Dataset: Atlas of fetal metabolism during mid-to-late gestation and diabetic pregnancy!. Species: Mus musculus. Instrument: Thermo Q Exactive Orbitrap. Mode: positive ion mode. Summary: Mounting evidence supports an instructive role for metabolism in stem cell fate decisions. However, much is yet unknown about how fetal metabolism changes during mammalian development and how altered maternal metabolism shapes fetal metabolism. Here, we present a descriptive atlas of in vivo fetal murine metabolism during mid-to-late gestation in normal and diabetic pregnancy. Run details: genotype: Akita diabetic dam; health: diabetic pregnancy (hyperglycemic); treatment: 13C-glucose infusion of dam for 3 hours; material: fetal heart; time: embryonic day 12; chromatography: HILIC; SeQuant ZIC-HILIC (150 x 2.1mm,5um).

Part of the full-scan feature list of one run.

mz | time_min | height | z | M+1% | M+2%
122.970 | 17.50 | 6.4e3 | - | - | -
78.956 | 17.50 | 5.6e3 | - | - | -
376.017 | 17.50 | 5.1e3 | - | - | -
261.159 | 17.50 | 4.5e3 | - | - | -
135.080 | 17.50 | 4.0e3 | - | - | -
256.058 | 17.57 | 7.1e4 | - | - | -
244.902 | 17.57 | 6.6e3 | - | - | -
195.977 | 17.57 | 5.7e3 | - | - | -
284.867 | 17.57 | 5.6e3 | - | - | -
159.101 | 17.57 | 5.1e3 | - | - | -
100.040 | 17.57 | 5.0e3 | - | - | -
343.894 | 17.57 | 4.7e3 | - | - | -
142.938 | 17.57 | 4.6e3 | - | - | -
198.962 | 17.62 | 1.4e4 | - | - | -
406.887 | 17.62 | 1.1e4 | - | - | -
218.895 | 17.62 | 1.0e4 | - | - | -
200.950 | 17.62 | 8.3e3 | - | - | -
126.053 | 17.62 | 7.9e3 | - | - | -
281.945 | 17.62 | 7.5e3 | - | - | -
334.048 | 17.62 | 7.4e3 | - | - | -
238.898 | 17.62 | 6.2e3 | - | - | -
224.941 | 17.62 | 6.0e3 | - | - | -
129.066 | 17.62 | 5.3e3 | - | - | -
260.879 | 17.62 | 4.9e3 | - | - | -
216.195 | 17.62 | 4.2e3 | - | - | -
142.948 | 17.68 | 4.9e4 | - | - | -
120.972 | 17.68 | 4.9e4 | 1 | 13 | -
280.911 | 17.68 | 1.4e4 | - | - | -
262.938 | 17.68 | 1.3e4 | - | - | -
161.999 | 17.68 | 8.5e3 | - | - | -
188.027 | 17.68 | 8.4e3 | - | - | -
380.020 | 17.68 | 8.0e3 | - | - | -
127.075 | 17.68 | 6.1e3 | - | - | -
238.954 | 17.68 | 5.8e3 | - | - | -
186.944 | 17.73 | 8.8e4 | 1 | 13 | 14
164.930 | 17.73 | 4.9e4 | - | - | -
218.948 | 17.73 | 3.2e4 | - | - | -
136.950 | 17.73 | 2.5e4 | - | - | -
166.975 | 17.73 | 2.2e4 | - | - | -
264.933 | 17.73 | 1.4e4 | - | - | -
362.897 | 17.73 | 1.2e4 | - | - | -
284.920 | 17.73 | 1.1e4 | - | - | -
180.147 | 17.73 | 6.8e3 | - | - | -
306.914 | 17.73 | 6.6e3 | - | - | -
266.922 | 17.73 | 6.4e3 | - | - | -
240.918 | 17.73 | 4.9e3 | - | - | -
241.085 | 17.73 | 4.5e3 | - | - | -
140.971 | 17.80 | 8.1e4 | - | - | -
228.951 | 17.80 | 2.9e4 | - | - | -
184.961 | 17.80 | 2.4e4 | - | - | -
212.139 | 17.80 | 1.8e4 | - | - | -
328.910 | 17.80 | 1.3e4 | - | - | -
158.186 | 17.80 | 8.9e3 | - | - | -
162.045 | 17.80 | 6.4e3 | - | - | -
257.062 | 17.80 | 5.7e3 | - | - | -
146.925 | 17.80 | 5.0e3 | - | - | -
202.921 | 17.85 | 1.0e5 | - | - | -
144.927 | 17.85 | 6.5e4 | - | - | -
206.943 | 17.85 | 5.8e4 | - | - | -
296.051 | 17.85 | 3.7e4 | - | - | -
184.920 | 17.85 | 2.5e4 | - | - | -
340.040 | 17.85 | 2.4e4 | - | - | -
163.029 | 17.85 | 1.0e4 | - | - | -
395.997 | 17.85 | 8.5e3 | - | - | -
369.252 | 17.85 | 7.9e3 | - | - | -
255.069 | 17.85 | 7.2e3 | - | - | -
346.882 | 17.85 | 6.6e3 | - | - | -
304.925 | 17.85 | 5.3e3 | - | - | -
226.936 | 17.90 | 7.5e4 | 1 | 12 | 15
268.893 | 17.90 | 6.6e4 | - | - | -
180.964 | 17.90 | 3.7e4 | - | - | -
250.933 | 17.90 | 3.6e4 | - | - | -
362.022 | 17.90 | 2.6e4 | - | - | -
186.912 | 17.90 | 2.4e4 | - | - | -
204.922 | 17.90 | 1.1e4 | - | - | -
334.873 | 17.90 | 8.0e3 | - | - | -
294.922 | 17.90 | 7.8e3 | - | - | -
306.902 | 17.90 | 7.7e3 | - | - | -
310.912 | 17.90 | 7.6e3 | - | - | -
158.112 | 17.90 | 7.0e3 | - | - | -
352.875 | 17.90 | 6.3e3 | - | - | -
168.043 | 17.90 | 5.8e3 | - | - | -
484.894 | 17.96 | 6.9e4 | - | - | -
292.908 | 17.96 | 5.6e4 | 1 | 15 | 13
308.885 | 17.96 | 3.8e4 | - | - | -
358.879 | 17.96 | 3.7e4 | - | - | -
212.126 | 17.96 | 3.6e4 | - | - | -
312.907 | 17.96 | 3.4e4 | - | - | -
398.872 | 17.96 | 2.9e4 | - | - | -
374.856 | 17.96 | 2.5e4 | - | - | -
226.904 | 17.96 | 2.3e4 | - | - | -
356.896 | 17.96 | 2.2e4 | - | - | -
402.015 | 17.96 | 2.0e4 | - | - | -
250.891 | 17.96 | 1.8e4 | - | - | -
266.896 | 17.96 | 1.5e4 | - | - | -
424.022 | 17.96 | 1.4e4 | - | - | -
312.892 | 17.96 | 9.1e3 | - | - | -
290.884 | 17.96 | 8.2e3 | - | - | -
196.118 | 17.96 | 8.0e3 | - | - | -
480.820 | 17.96 | 8.0e3 | - | - | -
378.904 | 17.96 | 7.6e3 | - | - | -
84.081 | 17.96 | 6.3e3 | - | - | -
213.094 | 18.02 | 2.8e4 | - | - | -
378.878 | 18.02 | 2.7e4 | - | - | -
464.844 | 18.02 | 2.4e4 | - | - | -
444.850 | 18.02 | 1.9e4 | - | - | -
414.849 | 18.02 | 1.9e4 | - | - | -
530.814 | 18.02 | 1.8e4 | - | - | -
286.928 | 18.02 | 1.8e4 | - | - | -
570.808 | 18.02 | 1.4e4 | - | - | -
440.878 | 18.02 | 1.2e4 | - | - | -
506.851 | 18.02 | 1.1e4 | - | - | -
546.792 | 18.02 | 1.0e4 | - | - | -
212.078 | 18.02 | 1.0e4 | - | - | -
422.868 | 18.02 | 8.8e3 | - | - | -
158.158 | 18.02 | 8.7e3 | - | - | -
212.051 | 18.02 | 8.7e3 | - | - | -
201.123 | 18.02 | 5.3e3 | - | - | -
187.133 | 18.02 | 5.3e3 | - | - | -
146.165 | 18.08 | 4.3e4 | - | - | -
159.162 | 18.08 | 1.4e4 | - | - | -
562.817 | 18.08 | 7.4e3 | - | - | -
144.138 | 18.08 | 6.6e3 | - | - | -
141.138 | 18.08 | 6.3e3 | - | - | -
202.155 | 18.13 | 1.2e4 | - | - | -
678.787 | 18.13 | 8.8e3 | - | - | -
156.149 | 18.13 | 5.8e3 | - | - | -
118.091 | 18.13 | 5.2e3 | - | - | -
749.800 | 18.19 | 1.5e4 | - | - | -
539.846 | 18.19 | 1.1e4 | - | - | -
158.187 | 18.19 | 8.3e3 | - | - | -
115.095 | 18.19 | 5.8e3 | - | - | -
530.829 | 18.25 | 3.1e4 | - | - | -
915.793 | 18.25 | 2.3e4 | - | - | -
72.081 | 18.25 | 2.0e4 | - | - | -
675.339 | 18.25 | 1.5e4 | 2 | 70 | -
658.773 | 18.25 | 1.1e4 | - | - | -
537.873 | 18.25 | 9.6e3 | - | - | -
729.792 | 18.25 | 6.1e3 | - | - | -
536.164 | 18.25 | 5.7e3 | - | - | -
674.837 | 18.30 | 9.2e4 | 1 | 11 | -
89.108 | 18.30 | 8.0e4 | - | - | -
968.775 | 18.30 | 7.2e4 | - | - | -
685.828 | 18.30 | 6.0e4 | 1 | 15 | -
769.810 | 18.30 | 6.0e4 | 1 | 14 | -
705.837 | 18.30 | 5.8e4 | 1 | 12 | -
727.819 | 18.30 | 5.8e4 | 1 | 14 | -
906.774 | 18.30 | 5.4e4 | 1 | 17 | -
590.855 | 18.30 | 5.4e4 | - | - | -
621.855 | 18.30 | 5.1e4 | - | - | -
895.783 | 18.30 | 4.7e4 | 1 | 16 | -
643.837 | 18.30 | 4.5e4 | - | - | -
698.792 | 18.30 | 3.7e4 | - | - | -
789.819 | 18.30 | 3.6e4 | - | - | -
946.793 | 18.30 | 2.9e4 | - | - | -
873.802 | 18.30 | 2.9e4 | - | - | -
864.783 | 18.30 | 2.8e4 | - | - | -
612.836 | 18.30 | 2.5e4 | - | - | -
216.066 | 18.30 | 2.2e4 | - | - | -
759.320 | 18.30 | 1.8e4 | 2 | 72 | -
801.312 | 18.30 | 1.8e4 | 2 | 95 | -
833.783 | 18.30 | 1.7e4 | - | - | -
885.295 | 18.30 | 1.6e4 | 2 | 101 | -
405.199 | 18.30 | 1.5e4 | - | - | -
706.338 | 18.30 | 1.5e4 | 2 | 48 | -
896.285 | 18.30 | 1.4e4 | - | - | -
528.855 | 18.30 | 1.4e4 | - | - | -
517.864 | 18.30 | 1.4e4 | - | - | -
664.347 | 18.30 | 1.4e4 | 2 | 57 | -
770.311 | 18.30 | 1.3e4 | 2 | 65 | -
938.276 | 18.30 | 1.3e4 | 2 | 57 | -
927.285 | 18.30 | 1.3e4 | 2 | 78 | -
875.774 | 18.30 | 1.3e4 | - | - | -
886.762 | 18.30 | 1.0e4 | - | - | -
802.782 | 18.30 | 1.0e4 | - | - | -
980.267 | 18.30 | 9.4e3 | - | - | -
874.302 | 18.30 | 6.9e3 | - | - | -
163.075 | 18.30 | 6.7e3 | - | - | -
716.828 | 18.36 | 1.9e5 | 1 | 12 | -
79.022 | 18.36 | 1.7e5 | - | - | -
800.810 | 18.36 | 1.5e5 | 1 | 11 | -
884.793 | 18.36 | 1.1e5 | 1 | 15 | -
570.846 | 18.36 | 1.1e5 | 1 | 8 | -
610.864 | 18.36 | 1.1e5 | 1 | 8 | -
128.970 | 18.36 | 9.2e4 | - | - | -
116.082 | 18.36 | 7.7e4 | - | - | -
128.992 | 18.36 | 7.5e4 | - | - | -
842.801 | 18.36 | 7.1e4 | - | - | -
738.810 | 18.36 | 7.0e4 | - | - | -
128.938 | 18.36 | 7.0e4 | - | - | -
676.810 | 18.36 | 6.4e4 | - | - | -
663.846 | 18.36 | 6.2e4 | 1 | 12 | -
822.792 | 18.36 | 6.0e4 | - | - | -
778.828 | 18.36 | 5.9e4 | 1 | 11 | -
592.827 | 18.36 | 5.3e4 | - | - | -
926.784 | 18.36 | 5.3e4 | 1 | 19 | -
937.775 | 18.36 | 4.4e4 | 1 | 17 | -
747.828 | 18.36 | 4.0e4 | 1 | 22 | -
212.033 | 18.36 | 4.0e4 | - | - | -
601.846 | 18.36 | 3.9e4 | - | - | -
